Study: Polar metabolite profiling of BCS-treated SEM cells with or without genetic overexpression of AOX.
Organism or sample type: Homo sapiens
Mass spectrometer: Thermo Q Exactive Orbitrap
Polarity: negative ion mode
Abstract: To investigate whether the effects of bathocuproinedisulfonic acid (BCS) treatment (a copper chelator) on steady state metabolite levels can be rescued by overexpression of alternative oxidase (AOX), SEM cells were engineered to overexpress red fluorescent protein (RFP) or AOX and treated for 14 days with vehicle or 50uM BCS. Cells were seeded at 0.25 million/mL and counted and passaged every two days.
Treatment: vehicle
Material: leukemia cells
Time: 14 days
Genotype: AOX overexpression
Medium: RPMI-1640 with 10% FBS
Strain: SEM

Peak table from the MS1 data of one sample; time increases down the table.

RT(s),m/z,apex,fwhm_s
169,549.950,1.9e5,18
169,384.963,1.8e5,14
169,135.971,1.5e5,54
169,222.973,1.3e5,33
169,157.051,1.1e5,30
169,395.960,1.0e5,14
169,745.561,9.1e4,12
169,159.102,8.8e4,36
169,151.998,7.8e4,29
169,112.985,7.7e4,38
171,178.984,5.7e5,18
171,148.988,3.2e5,6
171,179.055,2.4e5,17
171,151.981,2.0e5,27
171,192.067,1.8e5,33
171,434.070,1.1e5,25
171,72.009,1.1e5,8
171,306.966,9.3e4,26
171,138.990,8.9e4,8
171,522.081,7.8e4,24
171,221.082,6.2e4,6
171,116.080,5.9e4,6
172,150.002,1.4e6,88
172,136.994,1.3e6,87
172,165.992,5.3e5,81
172,166.985,3.6e5,67
172,115.040,3.5e5,106
172,138.986,1.8e5,23
172,171.066,1.6e5,87
172,149.042,1.4e5,24
172,207.995,1.3e5,11
172,96.977,1.1e5,35
172,225.981,9.6e4,9
172,199.097,9.2e4,27
172,84.009,7.8e4,18
172,221.155,6.1e4,5
174,448.965,1.4e6,53
174,714.927,1.9e5,32
174,222.970,1.6e5,33
174,132.012,1.3e5,9
